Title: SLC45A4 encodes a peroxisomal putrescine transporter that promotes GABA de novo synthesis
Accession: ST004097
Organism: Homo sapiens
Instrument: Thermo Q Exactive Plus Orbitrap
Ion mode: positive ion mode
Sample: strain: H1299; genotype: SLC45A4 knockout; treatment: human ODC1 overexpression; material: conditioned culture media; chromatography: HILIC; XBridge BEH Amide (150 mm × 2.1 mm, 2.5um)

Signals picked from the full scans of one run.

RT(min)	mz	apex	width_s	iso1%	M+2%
14.52	503.331	5.2e4	34	-	-
14.54	241.148	4.4e4	34	-	-
14.56	98.061	4.4e4	82	-	-
14.60	650.397	4.4e4	4	-	-
14.63	160.097	4.7e4	20	-	-
14.66	196.155	4.6e4	25	-	-
14.66	167.107	4.4e4	49	-	-
14.67	166.098	5.0e4	81	-	-
14.67	107.967	6.2e4	138	-	-
14.72	210.930	5.0e4	31	-	-
14.77	230.917	5.5e4	126	-	-
14.80	216.980	4.8e4	40	-	-
14.87	371.252	4.4e4	31	-	-
14.88	503.331	5.0e4	6	-	-
14.94	197.968	4.8e4	76	-	-
14.95	134.118	4.5e4	56	-	-
14.99	278.212	4.8e4	21	-	-
15.03	446.260	4.4e4	15	-	-
15.05	178.134	4.8e4	98	-	-
15.15	278.212	4.5e4	13	-	-
15.16	253.045	4.9e4	134	-	-
15.20	244.227	4.8e4	24	-	-
15.31	264.145	4.5e4	36	-	-
15.34	184.889	7.9e4	239	-	-
15.34	197.128	4.5e4	12	-	-
15.37	197.090	7.4e4	143	-	-
15.38	177.039	5.3e4	75	-	-
15.38	153.103	4.4e4	43	-	-
15.38	75.101	4.6e4	2	-	-
15.41	216.980	4.4e4	20	-	-
15.41	473.302	5.8e4	42	-	-
15.41	327.202	4.9e4	53	-	-
15.41	628.383	4.7e4	8	-	-
15.42	474.291	8.3e4	74	-	-
15.43	584.357	5.0e4	14	-	-
15.43	146.093	4.5e4	8	-	-
15.44	420.280	6.9e4	24	-	-
15.45	204.123	4.4e4	5	-	-
15.45	168.946	4.4e4	25	-	-
15.47	540.331	4.7e4	16	-	-
15.47	495.315	5.0e4	8	-	-
15.47	650.397	4.8e4	21	-	-
15.48	144.928	8.7e4	93	-	-
15.48	606.370	6.4e4	66	-	-
15.48	429.276	6.8e4	39	-	-
15.48	451.289	6.5e4	50	-	-
15.48	503.331	6.0e4	46	-	-
15.49	395.240	4.6e4	14	-	-
15.51	104.993	1.7e5	142	-	-
15.51	342.177	5.6e4	28	-	-
15.51	407.263	4.9e4	11	-	-
15.51	213.160	4.8e4	3	-	-
15.51	178.134	4.6e4	7	-	-
15.51	351.178	4.5e4	9	-	-
15.52	191.092	5.2e4	41	-	-
15.54	186.996	7.4e4	30	-	-
15.54	174.149	4.4e4	13	-	-
15.55	222.055	5.5e4	29	-	-
15.55	309.218	5.3e4	21	-	-
15.55	175.001	1.6e5	25	-	-
15.55	222.006	1.0e5	28	-	-
15.55	209.139	5.1e4	531	-	-
15.55	495.315	4.9e4	4	-	-
15.55	154.086	4.4e4	8	-	-
15.56	257.933	4.9e4	13	-	-
15.56	262.982	7.1e4	22	-	-
15.56	158.922	4.5e4	18	-	-
15.57	386.203	5.2e4	20	-	-
15.57	344.192	4.7e4	5	-	-
15.58	430.265	9.5e4	151	-	-
15.58	206.078	9.3e4	22	-	-
15.58	202.994	5.5e4	114	-	-
15.58	139.012	5.4e4	14	-	-
15.59	460.276	8.3e4	102	-	-
15.59	199.999	6.0e4	56	-	-
15.59	157.975	4.6e4	19	-	-
15.59	180.979	4.5e4	5	-	-
15.59	239.978	4.5e4	22	-	-
15.59	176.997	6.2e4	25	-	-
15.59	724.470	5.7e4	31	-	-
15.60	368.255	5.5e4	21	-	-
15.60	495.315	4.6e4	1	-	-
15.61	407.262	5.8e4	6	-	-
15.61	158.118	6.2e4	738	-	-
15.61	224.150	6.0e4	203	-	-
15.62	178.123	2.0e5	148	-	-
15.62	247.004	1.3e5	22	-	-
15.62	241.050	1.2e5	21	-	-
15.62	140.002	1.1e5	27	-	-
15.62	166.052	1.1e5	21	-	-
15.62	116.090	8.9e4	120	-	-
15.62	119.082	6.6e4	48	-	-
15.62	205.107	5.4e4	34	-	-
15.62	302.244	4.8e4	17	-	-
15.62	329.007	4.8e4	16	-	-
15.62	271.159	4.5e4	6	-	-
15.62	225.072	1.7e5	22	-	-
15.62	206.028	1.1e5	21	-	-
15.62	147.163	7.5e4	11	-	-
15.62	446.260	6.2e4	40	-	-
15.62	415.780	4.7e4	6	-	-
15.62	143.082	4.5e4	20	-	-
15.63	200.023	1.5e5	21	-	-
15.63	183.062	8.4e4	19	-	-
15.63	244.166	8.2e4	44	-	-
15.63	414.270	4.5e4	16	-	-
15.64	280.955	7.6e4	67	-	-
15.64	87.067	6.4e4	29	-	-
15.64	150.113	5.5e4	236	-	-
15.65	358.208	1.8e5	63	-	-
15.65	372.223	1.8e5	148	-	-
15.65	112.113	1.5e5	17	-	-
15.65	219.110	1.2e5	26	-	-
15.65	402.234	1.1e5	60	-	-
15.65	267.144	6.8e4	53	-	-
15.65	135.177	6.6e4	14	-	-
15.65	173.129	6.3e4	549	-	-
15.65	335.182	6.1e4	102	-	-
15.65	200.989	5.5e4	31	-	-
15.65	284.134	5.0e4	19	-	-
15.65	245.100	4.7e4	7	-	-
15.65	296.171	4.6e4	11	-	-
15.65	395.240	4.4e4	1	-	-
15.65	157.170	5.8e4	46	-	-
15.66	134.118	6.3e4	56	-	-
15.66	153.209	5.5e4	10	-	-
15.66	89.116	5.3e4	49	-	-
15.66	90.092	1.5e5	352	-	-
15.66	103.040	6.6e4	147	-	-
15.66	124.024	5.3e4	7	-	-
15.67	142.134	1.0e5	17	-	-
15.67	96.056	6.2e4	260	-	-
15.67	72.082	4.8e4	10	-	-
15.67	414.270	4.7e4	3	-	-
15.67	300.646	4.6e4	3	-	-
15.67	141.102	4.5e4	3	-	-
15.67	416.250	1.3e5	65	-	-
15.67	139.135	4.8e4	3	-	-
15.68	121.040	9.2e4	43	-	-
15.68	342.213	8.9e4	151	-	-
15.68	187.144	5.5e4	11	-	-
15.68	113.054	4.9e4	7	-	-
15.68	201.124	4.5e4	3	-	-
15.69	235.118	1.8e5	144	-	-
15.69	162.113	5.8e4	49	-	-
15.69	155.076	5.4e4	16	-	-
15.69	113.108	1.7e5	166	-	-
15.69	184.046	1.5e5	17	-	-
15.69	104.108	1.4e5	126	-	-
15.69	252.171	8.9e4	31	-	-
15.69	177.112	8.6e4	361	-	-
15.69	240.108	6.3e4	27	-	-
15.69	281.159	5.9e4	43	-	-
15.69	433.284	5.8e4	51	-	-
15.69	120.102	5.6e4	47	-	-
15.69	190.108	5.3e4	10	-	-
15.69	504.302	5.3e4	26	-	-
15.69	139.087	5.1e4	9	-	-
15.69	243.984	5.0e4	9	-	-
15.69	245.100	4.9e4	5	-	-
15.69	216.123	4.4e4	2	-	-
15.70	328.197	2.2e5	112	-	-
15.70	253.129	1.8e5	65	-	-
15.70	221.140	1.0e5	385	-	-
15.70	254.124	1.0e5	167	-	-
15.70	386.239	8.8e4	154	-	-
15.70	99.045	8.4e4	141	-	-
15.70	298.150	7.3e4	104	-	-
15.70	127.123	6.1e4	31	-	-
15.70	156.949	5.9e4	26	-	-
15.70	131.082	5.6e4	100	-	-
15.70	211.095	5.6e4	12	-	-
15.70	344.192	5.0e4	3	-	-
15.70	415.780	4.6e4	2	-	-
15.70	159.113	6.4e4	151	-	-
15.70	261.131	5.6e4	25	-	-
15.70	259.116	5.5e4	64	-	-
15.70	206.103	5.0e4	22	-	-
15.70	144.066	4.8e4	2	-	-
15.73	152.071	1.2e5	158	-	-
15.73	222.113	8.0e4	357	-	-
15.73	255.120	5.6e4	28	-	-
15.73	437.793	5.5e4	30	-	-
15.73	97.065	5.4e4	2	-	-
15.73	168.066	5.0e4	21	-	-
15.73	114.055	4.9e4	6	-	-
15.73	165.076	1.6e5	128	-	-
15.73	241.105	6.1e4	31	-	-
15.73	147.113	5.7e4	33	-	-
15.73	182.082	5.5e4	25	-	-
15.73	216.160	4.5e4	7	-	-
15.74	224.128	2.3e5	161	-	-
15.74	160.097	7.6e4	124	-	-
15.74	158.068	6.5e4	24	-	-
15.74	188.092	6.5e4	186	-	-
15.74	113.046	1.4e5	478	-	-
15.74	161.081	8.4e4	333	-	-
15.74	112.040	6.4e4	61	-	-
15.74	115.062	5.6e4	79	-	-
15.75	174.113	1.2e5	164	-	-
